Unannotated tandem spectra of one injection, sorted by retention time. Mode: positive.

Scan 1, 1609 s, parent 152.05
strong (>30%): 58.0662 59.0740 152.0477
weak (<5%): 72.8891 81.8979 83.9826 112.8924 123.0519 128.8374 143.1854

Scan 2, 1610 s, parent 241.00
strong (>30%): 241.0037
medium (5-30%): 213.9934 223.9769 232.0032
weak (<5%): 94.9760

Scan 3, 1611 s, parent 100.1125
strong (>30%): 55.0554 59.0614 83.0864
medium (5-30%): 56.9658 100.1129

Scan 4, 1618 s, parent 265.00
strong (>30%): 223.9774 241.9884
medium (5-30%): 256.0044

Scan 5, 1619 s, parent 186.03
strong (>30%): 88.0224 163.0188 181.0290
medium (5-30%): 78.0250 83.0863 173.8590

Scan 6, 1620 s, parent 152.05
strong (>30%): 59.0741 152.0479
medium (5-30%): 58.0662
weak (<5%): 68.9318 73.9942

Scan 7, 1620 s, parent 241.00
strong (>30%): 213.9930 223.9767 232.0050
medium (5-30%): 107.9050 172.8787 184.0070

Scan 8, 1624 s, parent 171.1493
strong (>30%): 72.0454 89.0718 171.1499
medium (5-30%): 83.0863

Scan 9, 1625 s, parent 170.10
strong (>30%): 72.0453 89.0718 170.0968
medium (5-30%): 80.2346 82.8391 83.2684

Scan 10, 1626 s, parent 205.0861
strong (>30%): 149.0239
medium (5-30%): 57.0710 116.0536

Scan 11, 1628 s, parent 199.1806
strong (>30%): 74.0974
medium (5-30%): 69.0709 100.0767 111.1175 199.1813
weak (<5%): 157.9748

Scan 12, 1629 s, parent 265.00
strong (>30%): 223.9775 241.9883
medium (5-30%): 256.0044
weak (<5%): 242.0127

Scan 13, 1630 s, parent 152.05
strong (>30%): 58.0662 59.0741 152.0478
weak (<5%): 107.0859 133.8654

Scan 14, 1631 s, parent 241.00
strong (>30%): 213.9934 223.9775 232.0038
medium (5-30%): 149.9120 181.8759 210.0344

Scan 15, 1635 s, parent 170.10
strong (>30%): 72.0455 89.0718 170.0970
medium (5-30%): 83.0862

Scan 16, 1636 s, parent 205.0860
strong (>30%): 149.0237
medium (5-30%): 57.0709 116.0533
weak (<5%): 201.2154

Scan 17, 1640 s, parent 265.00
strong (>30%): 223.9777 241.9880
medium (5-30%): 256.0043

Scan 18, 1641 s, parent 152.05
strong (>30%): 59.0740 152.0478
medium (5-30%): 58.0662
weak (<5%): 50.0012

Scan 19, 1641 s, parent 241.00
strong (>30%): 213.9933 223.9773 232.0035
medium (5-30%): 171.8703 234.2262 238.8415

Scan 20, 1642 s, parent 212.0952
strong (>30%): 212.0959
medium (5-30%): 88.0766 90.0922
weak (<5%): 113.9554

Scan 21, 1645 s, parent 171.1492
strong (>30%): 72.0454 89.0718 171.1498
medium (5-30%): 83.0864

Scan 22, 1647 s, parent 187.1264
strong (>30%): 88.0224 187.1269
medium (5-30%): 83.0864

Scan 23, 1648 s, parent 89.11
strong (>30%): 70.0661 72.0454 72.0818

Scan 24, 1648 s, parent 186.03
strong (>30%): 88.0223 163.0187 181.0295
medium (5-30%): 83.0863 130.9391 161.0327

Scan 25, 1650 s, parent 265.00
strong (>30%): 223.9776 241.9879 265.0039
medium (5-30%): 241.9641 256.0042

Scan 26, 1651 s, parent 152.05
strong (>30%): 152.0477
medium (5-30%): 58.0662 59.0741
weak (<5%): 60.6743 69.7464 85.5180

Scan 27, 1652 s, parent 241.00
strong (>30%): 241.0039
medium (5-30%): 213.9933 223.9791 232.0047
weak (<5%): 99.8955 116.9085 116.9252

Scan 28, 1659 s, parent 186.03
strong (>30%): 88.0224 163.0185 181.0293
medium (5-30%): 83.0864 116.8712 128.9540 138.1723
weak (<5%): 146.9868

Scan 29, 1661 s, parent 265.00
strong (>30%): 223.9776 241.9882
medium (5-30%): 256.0038

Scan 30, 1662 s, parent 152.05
strong (>30%): 59.0741 152.0478
medium (5-30%): 58.0663
weak (<5%): 59.9943 61.9621 90.8798

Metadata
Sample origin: Bradyrhizobium
Acquired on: Q Exactive
Preparation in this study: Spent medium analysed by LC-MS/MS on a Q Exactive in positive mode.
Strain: URHA0013
Treatment: bacterial isolate incubation in plant exudates
Material: spent medium
Method: Q Exactive, positive mode, LC-MS/MS
Study: Avena isolates exudates uptake
MassIVE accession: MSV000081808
